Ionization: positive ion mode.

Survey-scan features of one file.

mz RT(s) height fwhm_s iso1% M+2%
1463.932 357 5.3e1 5 - -
699.196 364 8.1e1 5 - -
689.206 367 5.7e1 3 38 -
557.167 384 3.3e2 6 - -
557.170 385 3.7e2 6 31 -
761.232 385 7.6e2 5 39 15
796.271 385 1.8e2 5 37 14
873.180 385 7.9e1 4 - -
801.220 386 7.1e1 2 50 -
130.970 387 7.5e1 130 - -
128.954 416 6.3e1 178 - -
158.965 425 1.4e2 168 - -
332.090 426 8.8e1 6 - -
331.083 426 4.1e2 7 - -
527.158 428 1.2e2 6 25 -
364.139 431 9.9e1 4 - -
195.143 431 6.5e1 4 20 -
275.202 432 2.8e2 5 - -
293.215 432 1.9e2 8 19 5
710.371 432 9.9e1 3 42 17
351.218 432 8.5e1 7 - -
195.140 432 7.5e1 8 - -
130.970 435 6.0e1 10 - -
527.158 440 8.0e1 8 28 -
130.970 449 6.5e1 106 - -
277.222 458 8.9e1 8 - -
295.230 458 1.3e2 5 19 -
195.141 458 8.4e1 6 - -
598.322 458 6.8e1 4 - -
714.403 458 6.5e1 4 - -
277.218 459 7.1e1 4 - -
353.234 459 6.8e1 5 - -
598.314 459 6.6e1 5 - -
238.070 464 8.6e1 9 17 -
179.145 464 2.6e2 9 - -
482.237 464 1.3e2 5 - -
279.097 464 8.7e1 9 - -
483.240 464 7.6e1 3 - -
161.135 465 2.1e2 9 16 -
130.972 470 5.5e1 4 - -
549.318 472 5.9e1 5 - -
158.965 473 1.5e2 110 - -
549.309 481 1.0e2 11 - -
128.955 509 5.9e1 30 - -
186.962 523 6.4e1 31 - -
112.018 526 5.8e1 28 - -
432.241 538 1.1e2 5 32 -
418.225 539 7.4e1 5 - -
418.228 549 9.6e1 12 35 -
432.242 552 1.6e2 13 - -
387.183 553 4.4e2 11 27 -
418.224 553 1.0e2 5 - -
105.071 553 6.2e1 9 - -
409.162 553 5.9e1 7 - -
158.965 555 1.3e2 111 - -
130.970 557 5.7e1 65 - -
113.967 593 5.4e1 75 - -
353.270 609 7.5e1 4 - -
659.368 627 8.3e1 7 45 -
353.272 627 2.4e2 10 - -
694.405 627 1.2e2 9 45 -
699.365 627 1.1e2 8 - -
497.314 627 9.8e1 10 - -
367.151 627 8.0e1 7 32 -
335.261 627 5.8e1 10 - -
730.290 628 9.0e1 10 55 -
476.279 635 1.5e2 10 - -
518.327 637 4.7e2 11 31 -
353.274 644 1.3e2 10 25 -
476.280 649 7.3e1 10 - -
158.965 658 9.4e1 17 - -
277.222 658 7.8e1 5 26 -
277.220 666 1.3e2 9 - -
158.966 673 7.2e1 12 - -
487.249 675 7.0e1 11 34 -
333.246 676 2.8e2 14 - -
158.964 676 7.0e1 4 - -
505.262 676 7.4e1 6 - -
478.295 681 4.2e2 9 29 -
520.340 683 1.2e3 8 29 -
158.963 683 5.4e1 4 - -
579.288 685 1.1e2 14 33 -
353.270 688 1.7e2 8 28 -
537.308 689 5.7e1 8 - -
487.250 693 5.4e1 11 - -
479.302 695 6.4e1 5 - -
487.243 697 5.9e1 5 - -
335.262 697 1.5e2 16 28 -
158.965 700 7.3e1 25 - -
337.274 709 5.4e1 5 26 -
158.964 718 6.1e1 12 - -
335.274 723 9.1e1 16 - -
335.280 729 8.0e1 4 - -
401.290 730 6.9e1 9 - -
380.336 730 6.0e1 7 - -
454.297 734 1.0e2 9 24 -
158.966 735 5.6e1 51 - -
496.342 736 3.7e2 10 26 -
522.357 741 1.1e2 9 - -
522.357 756 6.1e1 9 35 -
337.278 781 9.5e1 17 - -
143.966 797 5.4e1 6 - -
465.266 810 9.7e1 12 - -
539.196 812 5.5e1 3 39 -
184.989 816 5.4e1 14 - -
465.265 821 1.6e2 11 29 -
447.255 821 1.1e2 20 - -
311.260 822 4.1e2 19 23 -
505.257 822 7.2e1 20 - -
483.274 822 6.7e1 12 - -
539.195 825 9.1e1 14 - -
143.965 826 5.3e1 13 - -
483.276 827 5.4e1 3 - -
184.988 834 6.2e1 5 - -
184.992 835 6.2e1 11 - -
111.522 839 5.9e1 78 - -
184.989 841 6.7e1 6 - -
111.524 846 5.4e1 3 - -
184.990 847 6.1e1 6 12 -
143.964 851 5.9e1 22 - -
279.239 851 5.7e1 5 - -
711.480 854 5.4e1 5 - -
531.404 855 9.2e1 8 - -
711.468 855 5.4e1 4 53 -
633.412 859 8.6e1 4 46 -
617.421 859 6.5e1 5 - -
599.414 859 5.9e1 4 55 23
633.422 860 8.4e1 5 47 -
184.991 864 8.0e1 22 - -
243.887 877 5.5e1 5 - -
447.254 883 6.5e1 22 - -
465.265 888 9.3e1 37 - -
143.964 889 6.6e1 41 - -
186.983 900 6.0e1 8 - -
243.888 903 9.5e1 13 - -
186.986 906 5.5e1 7 - -
182.969 907 6.2e1 14 - -
143.964 908 1.2e2 58 - -
140.996 908 8.7e1 5 - -
112.520 908 1.1e2 44 - -
139.991 909 2.0e2 50 - -
243.890 909 1.1e2 20 - -
111.017 910 8.3e2 63 - -
111.523 910 1.5e2 47 - -
112.017 912 4.6e2 51 - -
184.990 912 1.2e2 51 - -
141.986 913 1.2e2 39 - -
313.278 914 9.3e1 39 - -
113.018 915 9.6e1 42 - -
182.966 916 7.0e1 7 - -
115.968 917 5.9e1 28 - -
100.014 917 6.6e1 40 - -
144.987 918 6.3e1 27 - -
100.510 918 2.2e2 49 - -
593.281 919 1.6e2 4 - -
550.537 919 5.5e1 16 41 -
140.999 920 8.3e1 28 - -
182.969 920 6.4e1 24 - -
507.270 922 7.4e1 3 - -
186.983 922 6.1e1 19 - -
115.968 923 5.5e1 14 - -
507.276 925 7.3e1 7 - -
552.548 926 5.4e1 12 - -
538.542 927 5.7e1 8 - -
313.273 931 6.6e1 2 - -
538.533 932 5.5e1 4 - -
564.553 934 5.7e1 23 - -
507.279 935 5.7e1 13 - -
562.537 937 5.6e1 37 - -
339.349 937 8.4e1 10 - -
568.579 939 5.4e1 6 - -
592.589 940 6.8e1 7 - -
552.557 940 6.3e1 15 - -
338.345 941 3.5e2 10 - -
406.334 941 1.7e2 14 32 -
384.352 941 1.0e2 9 - -
564.552 943 6.6e1 11 - -
566.569 944 6.7e1 12 - -
552.550 944 6.6e1 14 - -
550.536 944 6.0e1 17 - -
243.890 944 5.6e1 3 - -
634.620 945 5.8e1 5 - -
184.991 946 7.4e1 25 - -
606.595 946 5.7e1 6 - -
141.988 946 5.4e1 14 - -
937.594 947 6.1e1 8 - -
566.565 947 6.5e1 4 - -
243.888 948 6.1e1 9 - -
568.588 948 5.8e1 5 - -
540.551 948 5.6e1 23 - -
395.223 949 9.5e1 3 - -
564.559 949 6.4e1 11 - -
538.540 950 5.8e1 27 - -
566.569 952 7.4e1 20 - -
554.567 952 6.3e1 18 - -
606.605 957 6.2e1 13 - -
620.614 957 5.6e1 11 - -
590.573 957 6.9e1 24 - -
608.615 957 6.3e1 36 - -
618.605 957 6.1e1 8 - -
284.300 958 1.5e2 5 - -
594.596 958 6.5e1 5 - -
622.630 958 6.5e1 31 - -
606.597 958 6.2e1 6 - -
634.629 959 6.0e1 11 - -
576.553 959 5.8e1 15 - -
578.568 960 7.7e1 42 - -
616.580 960 5.8e1 8 - -
338.351 961 7.0e1 3 - -
594.604 961 6.5e1 6 - -
552.550 961 6.2e1 30 - -
618.599 962 6.5e1 52 - -
310.313 962 4.6e2 5 27 -
568.583 964 6.3e1 35 - -
604.592 964 5.8e1 7 - -
650.662 965 5.5e1 23 - -
606.597 966 7.6e1 19 - -
564.552 966 6.7e1 29 - -
580.583 967 7.1e1 50 - -
338.347 967 6.6e1 31 - -
604.584 968 5.9e1 5 - -
592.584 968 7.3e1 33 - -
620.614 968 6.6e1 3 - -
608.617 969 7.0e1 11 - -
336.327 972 1.5e2 4 28 -
594.596 973 7.1e1 27 - -
338.345 973 7.0e1 5 - -
590.566 973 5.5e1 21 - -
566.564 973 6.7e1 5 - -
596.604 973 6.0e1 16 56 -
578.569 974 6.5e1 4 59 -
636.638 976 5.5e1 8 - -
566.567 977 7.0e1 24 - -
604.578 977 5.7e1 6 - -
620.612 977 6.7e1 15 - -
606.597 978 7.4e1 14 - -
582.597 978 5.6e1 36 37 -
607.293 980 6.3e1 4 - -
578.564 981 6.4e1 26 - -
636.647 982 5.6e1 4 - -
592.582 983 7.0e1 11 - -
634.628 983 5.7e1 8 - -
604.588 984 5.5e1 5 - -
648.634 984 5.4e1 3 - -
580.581 988 6.2e1 5 - -
622.626 989 5.9e1 4 - -
592.582 989 6.5e1 6 - -
144.986 990 8.4e1 78 - -
594.592 991 6.9e1 5 - -
634.630 991 5.7e1 3 - -
610.623 992 5.7e1 13 - -
101.072 992 1.5e2 114 - -
608.602 992 6.5e1 5 - -
552.545 993 5.6e1 6 - -
566.570 994 5.9e1 7 - -
604.583 995 5.9e1 21 - -
618.594 995 5.8e1 9 63 -
592.577 996 6.2e1 8 - -
648.639 996 5.5e1 29 - -
608.615 998 6.5e1 14 - -
415.286 1000 5.5e1 5 - -
413.266 1000 9.6e2 3 26 -
391.285 1000 6.6e2 4 29 -
803.549 1000 2.3e2 3 52 16
149.025 1000 2.0e2 3 - -
429.245 1000 6.1e1 4 - -
149.027 1001 2.0e2 4 - -
804.551 1001 1.0e2 4 35 -
279.160 1001 8.0e1 4 - -
783.582 1001 7.2e1 2 - -
393.301 1002 3.2e2 4 - -
620.605 1002 5.7e1 17 - -
394.311 1002 7.6e1 3 - -
622.631 1003 6.3e1 7 44 -
578.570 1003 6.0e1 5 56 -
590.560 1005 5.9e1 18 - -
568.578 1006 5.7e1 16 - -
594.596 1010 6.1e1 13 - -
566.562 1010 5.7e1 13 - -
592.581 1012 7.1e1 18 - -
634.623 1012 6.2e1 24 - -
622.624 1013 6.5e1 10 - -
582.593 1014 6.1e1 12 - -
594.594 1015 6.4e1 6 - -
566.567 1015 5.4e1 3 - -
604.571 1015 7.2e1 7 - -
391.281 1015 6.3e1 5 - -
413.273 1016 9.7e1 6 28 -
648.638 1016 5.6e1 6 - -
391.290 1016 5.7e1 13 - -
578.571 1017 5.5e1 3 - -
618.601 1017 6.1e1 5 - -
675.678 1020 4.1e2 3 59 -
321.319 1020 2.6e2 4 - -
338.866 1020 1.7e2 2 - -
228.200 1020 1.5e2 4 - -
406.332 1020 1.2e2 4 34 -
266.173 1020 1.2e2 4 - -
250.181 1021 2.4e2 4 - -
340.358 1021 2.0e2 5 - -
266.179 1021 1.2e2 4 - -
312.329 1022 1.0e2 4 - -
954.614 1022 7.7e1 6 64 -
959.574 1022 2.0e2 8 58 -
960.566 1022 1.1e2 4 - -
580.583 1022 8.7e1 13 - -
607.595 1022 7.7e1 15 - -
604.578 1022 6.7e1 10 - -
658.617 1022 5.7e1 4 - -
594.595 1023 9.5e1 21 - -
590.572 1023 5.7e1 5 - -
608.607 1023 9.3e1 18 - -
636.635 1023 7.7e1 6 55 -
602.560 1023 5.5e1 16 - -
636.644 1024 8.6e1 7 49 -
618.592 1024 7.3e1 4 - -
564.547 1024 6.2e1 9 - -
568.581 1025 6.6e1 25 43 -
578.565 1025 7.9e1 33 - -
621.613 1025 5.4e1 11 - -
552.545 1026 6.8e1 9 - -
606.595 1026 8.1e1 42 - -
566.564 1026 7.6e1 29 - -
650.652 1026 7.4e1 25 - -
678.669 1026 5.6e1 7 - -
632.611 1027 7.9e1 16 - -
579.558 1027 5.7e1 10 - -
580.579 1027 9.1e1 36 - -
554.563 1027 6.0e1 20 - -
582.593 1028 6.9e1 9 - -
592.585 1028 7.4e1 9 - -
610.618 1028 6.7e1 10 - -
633.613 1028 5.9e1 4 - -
623.617 1028 5.6e1 5 - -
618.591 1029 7.2e1 5 - -
630.593 1029 6.0e1 5 - -
576.551 1029 7.5e1 15 - -
750.524 1030 1.2e3 6 51 15
764.536 1030 6.5e2 6 48 16
763.520 1030 4.4e2 7 - -
708.514 1030 4.4e2 6 53 -
694.500 1030 4.4e2 7 46 13
663.458 1030 3.5e2 6 49 20
742.505 1030 1.7e2 7 46 -
680.483 1030 8.9e1 5 - -
634.622 1030 7.9e1 8 - -
687.454 1030 6.8e1 6 20 -
685.437 1030 5.1e2 7 44 -
747.533 1030 1.3e2 6 59 -
562.533 1030 5.6e1 25 - -
636.638 1031 7.4e1 4 - -
591.566 1031 5.5e1 13 - -
710.523 1031 7.1e1 5 - -
609.611 1031 6.5e1 13 - -
701.417 1031 5.5e1 6 - -
607.601 1032 6.2e1 5 - -
565.540 1032 5.8e1 3 - -
662.650 1032 6.5e1 14 - -
568.573 1033 6.6e1 10 - -
624.636 1034 7.5e1 8 - -
664.663 1034 7.0e1 4 - -
621.613 1034 6.6e1 13 - -
616.573 1034 5.9e1 5 - -
590.564 1035 6.7e1 13 - -
614.545 1035 5.9e1 6 - -
634.625 1035 8.5e1 23 - -
638.646 1036 6.9e1 16 - -
550.533 1036 6.2e1 37 - -
609.601 1036 6.2e1 6 - -
690.669 1036 5.9e1 9 - -
562.538 1036 5.7e1 4 - -
622.618 1037 8.3e1 6 - -
596.609 1037 7.6e1 14 - -
660.637 1037 6.6e1 45 63 -
603.557 1038 5.8e1 25 - -
608.611 1038 9.2e1 18 - -
620.604 1038 9.0e1 5 - -
646.623 1038 7.1e1 24 - -
591.554 1038 6.4e1 3 - -
582.600 1039 7.5e1 14 - -
688.669 1039 5.5e1 12 - -
594.588 1039 8.3e1 2 - -
644.605 1039 5.5e1 8 - -
588.543 1040 5.3e1 6 - -
622.625 1040 7.8e1 6 - -
650.653 1040 7.5e1 4 - -
590.558 1040 6.7e1 4 - -
610.625 1041 7.6e1 16 - -
564.549 1041 7.3e1 12 - -
676.665 1041 7.1e1 17 43 -
595.589 1041 5.5e1 10 - -
592.580 1041 8.8e1 27 - -
635.623 1041 5.6e1 9 - -
536.513 1041 5.6e1 19 - -
636.641 1042 8.6e1 10 - -
619.593 1042 6.3e1 27 - -
594.598 1043 9.3e1 12 - -
674.652 1043 6.8e1 13 - -
550.535 1043 5.7e1 9 - -
538.537 1043 6.3e1 18 - -
